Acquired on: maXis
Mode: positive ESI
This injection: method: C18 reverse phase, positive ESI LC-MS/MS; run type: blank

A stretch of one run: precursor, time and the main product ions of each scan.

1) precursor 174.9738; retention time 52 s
174.9723 [999]
168.9245 [82]
158.9677 [82]
156.9643 [323]
152.9551 [88]
143.9960 [89]
142.9887 [78]
138.9545 [301]
135.9749 [92]
134.9412 [97]
122.9472 [71]
122.0363 [72]
121.0436 [90]
120.9516 [146]
116.9300 [105]
106.9907 [80]
96.9372 [80]
78.9904 [89]

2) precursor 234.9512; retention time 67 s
234.9506 [999]
216.9390 [490]
213.9349 [212]
208.9241 [122]
201.9506 [110]
200.9354 [139]
198.9277 [165]
184.9989 [112]
183.9135 [115]
180.9212 [189]
172.9738 [122]
168.9725 [174]
168.9218 [157]
156.9815 [112]
155.9197 [112]
132.9037 [182]
102.0206 [116]
91.0593 [128]

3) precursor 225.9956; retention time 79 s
192.9592 [191]
184.9700 [999]
183.1047 [152]
177.9507 [147]
174.9845 [782]
167.9749 [174]
166.9564 [224]
156.9736 [750]
152.9478 [157]
144.9613 [162]
138.9634 [379]
134.9397 [150]
122.9736 [154]
120.9526 [391]
119.0851 [157]
118.9203 [159]
105.9328 [164]
97.9921 [164]

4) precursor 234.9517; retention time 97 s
234.9521 [999]
216.9439 [277]
212.9393 [133]
204.9479 [111]
200.9270 [141]
198.9287 [530]
186.9400 [146]
183.9082 [163]
170.9354 [108]
160.0325 [103]
155.9322 [103]
134.0751 [101]
133.9025 [161]
129.0678 [98]
122.9471 [100]
119.0114 [122]
99.9888 [103]
78.9886 [114]

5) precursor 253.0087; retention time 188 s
236.9465 [215]
235.9543 [141]
234.9510 [999]
230.9271 [107]
218.9518 [105]
216.9437 [321]
210.0911 [102]
201.9480 [105]
200.9451 [188]
200.9253 [160]
198.9299 [270]
194.9083 [105]
193.9464 [108]
172.9766 [111]
155.9770 [108]
152.9465 [143]
98.9855 [100]
95.0867 [135]

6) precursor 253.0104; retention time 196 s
239.9335 [110]
236.9441 [127]
234.9481 [999]
231.9245 [120]
221.9238 [118]
216.9350 [252]
213.9183 [113]
200.9238 [110]
198.9276 [505]
182.9228 [115]
174.9851 [108]
173.9689 [113]
172.9635 [115]
158.9284 [133]
102.9747 [122]
99.9820 [172]
97.9911 [125]
84.9609 [263]

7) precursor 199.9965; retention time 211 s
183.9568 [149]
176.9830 [372]
175.9843 [279]
175.0231 [129]
174.9745 [999]
165.0686 [124]
158.9698 [277]
157.9581 [128]
156.9642 [293]
156.8696 [142]
148.9666 [169]
141.9637 [180]
140.9585 [383]
139.9602 [167]
138.9545 [241]
125.8964 [120]
120.9542 [219]
84.9653 [190]

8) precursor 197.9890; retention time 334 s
192.9801 [142]
187.9635 [99]
178.9467 [116]
174.9723 [999]
163.9874 [103]
158.9730 [103]
156.9643 [407]
156.0142 [99]
154.9459 [125]
142.9341 [155]
140.9470 [108]
138.9501 [399]
136.9308 [104]
135.1269 [99]
134.9421 [158]
130.0794 [99]
103.0574 [122]
84.9598 [103]

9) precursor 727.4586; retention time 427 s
727.4594 [999]
618.2401 [35]
567.5803 [36]
548.7894 [34]
541.7845 [35]
539.7689 [34]
533.8687 [49]
521.7796 [42]
518.8185 [40]
478.2923 [36]
446.2283 [46]
419.8223 [34]
384.8134 [45]
369.3765 [35]
357.0337 [50]
303.9093 [34]
301.1440 [34]
116.0610 [39]

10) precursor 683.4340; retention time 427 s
683.4328 [999]
679.2731 [39]
578.4203 [37]
530.7499 [32]
514.9678 [34]
466.4669 [36]
455.8287 [33]
450.8174 [44]
427.8437 [44]
403.8673 [39]
398.8495 [38]
362.8645 [39]
359.9884 [37]
246.1160 [48]
215.0735 [42]
183.1004 [35]
155.0647 [37]
97.0253 [35]

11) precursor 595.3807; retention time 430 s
595.3806 [999]
509.2754 [53]
467.7772 [42]
445.4853 [46]
438.1936 [43]
353.9526 [54]
340.8954 [53]
339.2321 [43]
321.2150 [44]
301.1426 [56]
290.8932 [41]
289.1294 [53]
200.1018 [42]
185.0801 [50]
155.0693 [51]
147.0006 [43]
123.0839 [46]
111.0805 [42]

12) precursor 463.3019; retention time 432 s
463.3012 [999]
395.8335 [90]
393.1847 [216]
377.2426 [94]
372.8153 [96]
345.2365 [125]
341.1193 [90]
339.2165 [126]
338.8943 [110]
330.3740 [99]
326.2569 [93]
307.1829 [88]
296.9014 [93]
186.0903 [84]
131.0469 [88]
98.9775 [83]
83.0829 [102]
74.1069 [84]

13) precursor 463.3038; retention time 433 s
463.3016 [999]
401.1871 [79]
393.1899 [149]
389.2326 [81]
369.1359 [78]
357.2290 [82]
353.2312 [82]
345.2366 [118]
337.1520 [82]
329.2008 [99]
324.2350 [77]
301.1466 [78]
275.1627 [79]
224.9063 [88]
199.0992 [95]
128.0513 [88]
127.0388 [91]
125.0524 [82]

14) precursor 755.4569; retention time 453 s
755.4526 [999]
752.5182 [149]
638.2150 [133]
632.4026 [112]
611.2705 [124]
542.8029 [102]
511.7697 [114]
489.7991 [118]
449.8301 [131]
432.0275 [120]
403.2043 [139]
359.2307 [120]
292.9107 [102]
288.9213 [141]
247.2025 [114]
155.0325 [130]
138.0613 [120]
136.0575 [120]

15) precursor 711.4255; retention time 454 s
711.4285 [999]
687.0150 [78]
625.3481 [112]
579.9225 [87]
516.2949 [80]
495.8098 [84]
478.8663 [83]
470.8263 [100]
462.7903 [85]
457.1581 [81]
414.0461 [78]
324.8796 [81]
315.1849 [87]
299.2628 [83]
297.0488 [91]
284.1885 [122]
151.9489 [97]
82.9453 [78]

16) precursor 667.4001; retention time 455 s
667.4026 [999]
551.7646 [57]
526.7912 [71]
487.2069 [63]
472.8084 [66]
466.8522 [54]
441.3370 [63]
441.1616 [64]
413.9855 [54]
403.0727 [69]
400.7413 [55]
390.8069 [64]
383.8313 [61]
374.8526 [72]
355.0831 [62]
343.2155 [68]
164.9230 [62]
140.0845 [65]

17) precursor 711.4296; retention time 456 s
711.4296 [999]
690.7039 [101]
667.3369 [105]
600.1207 [101]
514.7919 [105]
510.8005 [110]
498.7957 [121]
400.8368 [105]
387.2467 [143]
379.9581 [115]
364.8477 [100]
331.2202 [119]
298.9775 [103]
286.1322 [154]
286.0213 [126]
278.9282 [108]
245.0599 [107]
236.9070 [126]

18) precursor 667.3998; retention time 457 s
667.3981 [999]
665.4921 [230]
664.4619 [258]
583.3606 [123]
552.7648 [109]
534.7606 [107]
466.4372 [99]
452.8249 [100]
395.2251 [104]
363.1072 [93]
352.2085 [119]
351.8616 [118]
343.2241 [149]
337.1184 [95]
335.2701 [111]
327.1555 [93]
324.0062 [95]
225.0854 [93]

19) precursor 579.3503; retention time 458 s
579.3490 [999]
576.4034 [96]
553.9061 [76]
493.2400 [130]
470.8140 [78]
445.1419 [83]
394.3089 [97]
374.8555 [89]
364.8493 [88]
348.1835 [80]
346.2387 [139]
302.1382 [109]
301.1349 [252]
271.1563 [89]
227.1002 [79]
170.0868 [84]
135.0092 [75]
119.0507 [93]

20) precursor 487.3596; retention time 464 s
487.3593 [999]
485.2563 [100]
434.8240 [110]
429.8528 [92]
423.0791 [90]
410.4620 [110]
409.0777 [90]
368.8954 [98]
359.8678 [113]
340.1252 [95]
339.1580 [102]
303.9062 [124]
291.0663 [90]
255.0876 [97]
240.9197 [161]
237.9730 [97]
222.9074 [97]
215.0007 [93]

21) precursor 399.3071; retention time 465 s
399.3062 [999]
355.2218 [86]
353.0857 [105]
351.8578 [134]
326.0130 [105]
323.2443 [101]
321.0963 [110]
317.0623 [97]
290.9091 [156]
285.1647 [86]
257.0634 [86]
251.1030 [95]
245.9446 [86]
218.9039 [97]
218.0488 [123]
205.8683 [103]
193.9465 [130]
172.1358 [229]

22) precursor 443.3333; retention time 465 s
443.3345 [999]
402.9132 [79]
385.8593 [93]
367.2135 [84]
360.8604 [76]
355.0458 [77]
343.2119 [73]
341.2370 [94]
311.2977 [102]
305.1656 [96]
269.8760 [87]
269.0830 [80]
267.0065 [97]
229.9549 [80]
223.9058 [104]
220.1115 [77]
201.9283 [130]
194.9139 [104]

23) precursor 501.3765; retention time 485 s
501.3754 [999]
499.3642 [74]
454.3231 [101]
383.1693 [76]
367.2659 [82]
327.2192 [71]
323.1225 [70]
322.8639 [138]
320.8680 [88]
300.8881 [81]
297.2577 [76]
278.9247 [82]
226.9624 [108]
193.2383 [70]
159.1811 [101]
146.0837 [85]
120.9866 [87]
90.9778 [98]

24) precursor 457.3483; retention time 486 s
457.3486 [999]
413.2939 [63]
413.1605 [67]
400.6694 [65]
398.2299 [60]
394.8611 [64]
345.1884 [60]
337.1544 [83]
323.2583 [64]
300.8984 [89]
295.1945 [58]
277.2307 [76]
265.1741 [73]
210.9621 [77]
208.0155 [59]
200.2047 [80]
164.9255 [114]
148.9885 [85]

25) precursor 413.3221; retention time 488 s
413.3236 [999]
362.8416 [95]
345.2328 [88]
344.0961 [90]
335.1644 [98]
307.1933 [107]
295.2048 [121]
292.8902 [106]
282.1044 [90]
238.0986 [97]
222.9043 [98]
218.9243 [104]
217.0813 [91]
193.0172 [102]
164.9408 [86]
158.9930 [100]
146.0117 [100]
126.9648 [111]

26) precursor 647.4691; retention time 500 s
647.4691 [999]
645.7096 [83]
644.0033 [90]
450.7918 [88]
418.8858 [76]
398.8799 [97]
393.2073 [80]
373.2290 [100]
347.2932 [76]
336.9428 [82]
327.2291 [144]
309.0078 [83]
305.8916 [77]
255.1353 [119]
240.1275 [88]
196.0227 [109]
171.0680 [84]
109.0990 [80]

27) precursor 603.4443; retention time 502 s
603.4426 [999]
557.3349 [97]
557.2551 [108]
401.2743 [98]
368.2881 [103]
361.1659 [97]
356.9582 [93]
354.2666 [95]
346.2428 [100]
346.2047 [93]
345.2358 [400]
344.2206 [103]
343.2219 [126]
327.2253 [198]
301.2086 [152]
295.1964 [102]
266.9119 [110]
120.9843 [115]

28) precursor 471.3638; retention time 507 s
471.3663 [999]
468.3451 [97]
429.3131 [97]
354.0874 [106]
343.2965 [106]
313.2112 [183]
306.7999 [122]
268.1446 [107]
257.1335 [118]
239.1029 [106]
221.0710 [95]
209.0782 [109]
200.0428 [100]
191.1081 [99]
158.9580 [206]
142.9437 [116]
137.0052 [102]
107.9662 [125]

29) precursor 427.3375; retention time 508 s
427.3376 [999]
424.4869 [190]
383.2902 [129]
367.6936 [136]
364.2140 [122]
333.2857 [126]
327.0691 [136]
324.3294 [139]
313.1699 [158]
285.1747 [175]
257.1909 [129]
257.0984 [175]
169.0409 [170]
164.9205 [151]
158.9656 [119]
119.0441 [136]
96.9215 [168]
90.9816 [214]

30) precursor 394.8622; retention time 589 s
336.2729 [28]
325.2685 [25]
324.2630 [59]
323.2596 [180]
322.2515 [136]
295.2287 [25]
285.8665 [27]
268.0694 [26]
252.1722 [31]
197.7829 [29]
137.0889 [24]
135.0995 [139]
134.0966 [999]
133.0909 [25]
111.9643 [30]
106.0644 [67]
94.0634 [38]
77.0378 [28]

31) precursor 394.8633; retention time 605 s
384.9378 [436]
377.7715 [366]
372.9725 [348]
350.2408 [418]
324.9510 [354]
324.2704 [366]
319.0863 [360]
303.2313 [476]
259.1646 [424]
226.9534 [453]
206.1170 [564]
195.2135 [401]
190.9057 [581]
176.0754 [372]
158.9637 [999]
152.0959 [407]
149.1316 [413]
134.0950 [674]

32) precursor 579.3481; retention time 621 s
579.3464 [999]
531.3224 [74]
413.1930 [78]
386.1208 [83]
343.2506 [78]
327.2239 [182]
315.1829 [87]
315.1359 [83]
299.1837 [80]
262.8647 [87]
250.9895 [84]
217.0781 [91]
207.0279 [73]
206.9850 [76]
184.8847 [91]
177.0132 [118]
162.1646 [84]
158.9605 [81]

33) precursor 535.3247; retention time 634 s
535.3225 [999]
533.2715 [96]
493.3337 [99]
409.1819 [99]
369.1967 [102]
354.9742 [96]
331.1042 [102]
302.9952 [96]
301.1433 [99]
295.0374 [94]
264.9896 [96]
239.0320 [97]
216.9785 [101]
208.8883 [104]
162.9970 [214]
160.9693 [112]
155.0349 [96]
118.9745 [115]

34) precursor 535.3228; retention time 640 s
535.3192 [999]
533.5882 [99]
533.3789 [84]
533.3240 [79]
417.2679 [90]
359.2154 [81]
354.9780 [94]
343.2304 [148]
243.9469 [85]
233.0732 [115]
232.7971 [79]
227.1297 [81]
217.0417 [90]
200.1973 [84]
187.1439 [80]
162.9975 [148]
158.9643 [107]
113.9928 [77]

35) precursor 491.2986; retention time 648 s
491.2943 [999]
489.2967 [169]
488.3520 [101]
443.3891 [101]
377.0490 [100]
375.1214 [100]
357.1984 [134]
323.1292 [110]
307.0570 [110]
288.1428 [101]
217.0880 [107]
210.1945 [115]
184.9791 [110]
163.0013 [98]
158.9632 [153]
121.9944 [98]
118.9723 [112]
90.9777 [193]

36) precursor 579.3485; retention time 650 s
579.3503 [999]
576.4047 [112]
494.2398 [105]
469.0467 [104]
445.1357 [116]
441.2411 [110]
374.2367 [135]
373.2320 [190]
343.2188 [114]
327.2263 [107]
273.0826 [109]
255.0582 [183]
227.0970 [107]
217.0782 [117]
189.0499 [110]
158.9606 [105]
148.9838 [119]
107.9703 [126]

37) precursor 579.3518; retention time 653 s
579.3503 [999]
470.3745 [92]
445.0583 [108]
443.1472 [103]
405.1795 [102]
373.2309 [152]
343.0688 [83]
327.2245 [180]
302.9164 [82]
295.1099 [82]
279.1844 [108]
273.1157 [105]
221.0034 [153]
162.9964 [79]
158.9698 [135]
147.9062 [83]
107.9664 [89]
90.9772 [132]

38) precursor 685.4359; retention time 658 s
685.4302 [999]
683.4228 [131]
683.3569 [105]
662.9175 [97]
389.2405 [96]
381.2186 [105]
371.2511 [111]
357.9885 [97]
356.0315 [112]
345.2441 [111]
344.2162 [103]
343.2226 [223]
323.0941 [112]
315.1360 [109]
288.1602 [129]
246.1098 [96]
221.0148 [103]
163.0014 [99]

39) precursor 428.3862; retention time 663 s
428.3885 [999]
426.2661 [55]
412.3529 [81]
366.4404 [54]
353.2872 [54]
344.2164 [67]
316.2520 [70]
315.1942 [52]
255.0782 [76]
248.1411 [53]
233.0779 [59]
218.0839 [51]
187.0243 [61]
158.9623 [120]
157.9945 [53]
103.0453 [58]
91.1219 [53]
90.9753 [63]

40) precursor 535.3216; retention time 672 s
535.3260 [999]
508.7336 [122]
487.2282 [124]
427.1404 [111]
419.1744 [135]
371.1203 [115]
366.7940 [107]
343.2161 [128]
255.0668 [134]
239.0902 [120]
235.0195 [117]
233.0394 [113]
230.9884 [147]
226.9528 [141]
213.0083 [113]
196.9840 [137]
163.0048 [109]
142.0490 [109]

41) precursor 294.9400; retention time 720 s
254.1500 [122]
249.9579 [126]
231.9480 [218]
229.9622 [115]
211.9548 [213]
172.0952 [131]
158.9640 [311]
150.0779 [111]
133.9750 [322]
132.9705 [109]
119.9541 [326]
118.9712 [122]
117.9601 [934]
115.9639 [999]
109.9876 [105]
107.0470 [122]
103.9718 [109]
98.9619 [102]

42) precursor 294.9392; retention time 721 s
254.2726 [99]
247.9659 [218]
231.9532 [115]
217.0080 [105]
213.9556 [101]
189.0690 [101]
160.9090 [96]
158.9651 [176]
151.1121 [117]
136.9518 [97]
133.9717 [119]
119.9560 [157]
117.9601 [552]
116.9731 [99]
115.9640 [999]
108.0861 [119]
98.9598 [102]
90.9750 [195]

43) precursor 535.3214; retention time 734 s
535.3232 [999]
449.2686 [99]
425.0512 [86]
399.1143 [102]
355.2546 [90]
355.1909 [132]
345.1250 [90]
319.2383 [114]
271.0489 [87]
264.9923 [84]
256.0437 [95]
231.9766 [86]
230.9743 [86]
206.9845 [86]
199.0034 [98]
185.0743 [84]
162.9941 [120]
144.9683 [89]

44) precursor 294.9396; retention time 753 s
293.2073 [89]
229.9574 [188]
213.9450 [92]
211.9423 [157]
172.0849 [125]
158.9643 [246]
137.9708 [87]
135.9740 [143]
135.0809 [112]
133.9765 [171]
124.9971 [96]
120.9563 [96]
119.9567 [249]
119.0833 [87]
117.9599 [718]
115.9642 [999]
90.9780 [212]
86.0980 [100]

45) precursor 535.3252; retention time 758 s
535.3287 [999]
533.2943 [103]
511.9965 [100]
507.0649 [113]
493.3358 [120]
463.2239 [105]
397.2799 [96]
387.1463 [110]
375.2311 [96]
368.9424 [101]
368.1219 [105]
350.1196 [96]
330.0682 [112]
262.0218 [93]
254.0643 [125]
250.9872 [120]
162.9991 [147]
158.9652 [208]

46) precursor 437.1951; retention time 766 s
437.1942 [999]
435.3239 [174]
327.2260 [259]
325.2192 [206]
303.1186 [243]
282.1519 [127]
270.1770 [142]
261.1823 [117]
255.0602 [172]
223.0919 [133]
213.0410 [140]
184.9021 [123]
163.0007 [231]
158.9617 [123]
157.0866 [125]
135.0044 [135]
123.0798 [115]
107.0841 [127]

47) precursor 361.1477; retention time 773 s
361.1517 [999]
359.3201 [99]
323.1625 [101]
319.2150 [124]
316.1395 [95]
315.1428 [223]
303.2313 [107]
300.1410 [139]
299.2049 [101]
258.2284 [128]
257.1562 [97]
247.0686 [143]
245.1101 [99]
215.1176 [153]
171.1152 [109]
163.0776 [124]
158.9643 [219]
134.0754 [107]

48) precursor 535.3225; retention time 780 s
535.3231 [999]
516.1694 [104]
487.3306 [102]
479.5765 [109]
457.8265 [142]
399.2899 [107]
396.1508 [110]
344.2148 [109]
301.2044 [142]
284.8093 [130]
276.9335 [101]
211.0435 [102]
199.9785 [112]
199.0514 [102]
168.9093 [109]
163.0877 [101]
162.9989 [142]
133.9167 [114]

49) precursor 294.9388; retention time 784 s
293.2852 [89]
279.0946 [89]
254.2834 [91]
253.1548 [88]
250.9644 [85]
236.1061 [88]
229.9572 [370]
210.8902 [87]
203.0967 [91]
172.0913 [99]
158.9687 [146]
136.9750 [85]
135.9716 [97]
119.9580 [420]
117.9591 [519]
115.9637 [999]
99.0429 [89]
90.9778 [89]

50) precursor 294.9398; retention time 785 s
255.2881 [101]
229.9551 [92]
206.0967 [83]
202.0810 [109]
179.0798 [115]
173.0867 [92]
172.0890 [95]
158.9661 [238]
149.9488 [100]
126.9684 [119]
119.9551 [139]
118.9627 [143]
117.9603 [999]
116.9721 [100]
115.9642 [987]
114.9579 [89]
101.9606 [80]
83.0813 [110]

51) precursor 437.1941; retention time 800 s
437.1929 [999]
435.3282 [145]
390.1933 [112]
347.2165 [83]
337.8969 [82]
334.9107 [79]
326.8650 [99]
326.2148 [83]
325.2146 [93]
303.1200 [88]
256.0800 [88]
255.0565 [174]
235.0173 [194]
228.2704 [85]
209.0816 [79]
163.0004 [93]
157.0119 [109]
124.0876 [93]

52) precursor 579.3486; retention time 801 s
579.3568 [999]
492.1880 [98]
444.1601 [101]
443.1860 [111]
443.1483 [135]
345.1674 [104]
337.0168 [91]
328.2322 [106]
327.2218 [170]
283.0978 [95]
274.0862 [95]
273.0898 [90]
271.1545 [103]
227.0945 [108]
216.9645 [116]
198.9959 [116]
194.0882 [104]
184.8923 [106]

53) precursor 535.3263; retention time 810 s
535.3279 [999]
533.4238 [197]
401.2669 [155]
386.2773 [146]
383.2592 [133]
374.9721 [137]
344.2365 [159]
325.2122 [146]
318.8134 [141]
301.2078 [195]
284.0647 [130]
261.0373 [135]
243.1685 [137]
233.9149 [126]
162.9987 [146]
158.9656 [175]
155.0333 [157]
90.9816 [157]

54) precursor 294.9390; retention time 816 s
249.9604 [80]
248.0155 [89]
239.0995 [106]
237.1301 [88]
211.9464 [118]
158.9628 [144]
147.9662 [94]
135.9808 [106]
135.9646 [88]
133.9755 [127]
128.9639 [82]
119.9574 [215]
119.0612 [83]
117.9595 [437]
116.9684 [153]
115.9639 [999]
114.9570 [131]
90.9759 [88]

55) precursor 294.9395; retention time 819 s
255.2851 [98]
247.9687 [100]
231.9531 [193]
230.9572 [133]
229.9561 [280]
211.9477 [166]
211.1128 [184]
148.9791 [109]
143.9534 [92]
135.9749 [136]
133.9776 [93]
118.9748 [90]
118.9597 [89]
117.9606 [393]
115.9643 [999]
115.0526 [90]
98.0996 [116]
76.9334 [122]

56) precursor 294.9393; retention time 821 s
254.2883 [170]
248.2225 [140]
238.1079 [99]
229.9580 [164]
207.0308 [103]
205.1131 [101]
158.9676 [157]
155.0795 [111]
143.9627 [113]
134.9675 [115]
133.9777 [97]
133.9509 [115]
118.9604 [95]
117.9592 [999]
116.9730 [133]
115.9646 [863]
84.0953 [110]
64.0463 [111]

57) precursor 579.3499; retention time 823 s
579.3521 [999]
555.8539 [114]
526.2488 [122]
443.2270 [102]
443.1517 [112]
427.1659 [107]
400.1170 [103]
373.2371 [167]
343.2605 [102]
343.2185 [165]
328.2280 [102]
327.2286 [274]
299.1978 [183]
255.0594 [105]
221.1657 [115]
205.0022 [121]
175.0353 [109]
90.9760 [100]

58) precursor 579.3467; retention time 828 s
579.3490 [999]
477.0487 [106]
385.1871 [111]
343.2192 [102]
336.1145 [115]
327.2257 [167]
259.0171 [126]
253.1289 [126]
251.1843 [93]
245.0564 [108]
243.0966 [99]
233.1852 [102]
206.9818 [102]
173.0024 [97]
164.9508 [110]
158.0267 [124]
139.0345 [129]
126.0278 [104]
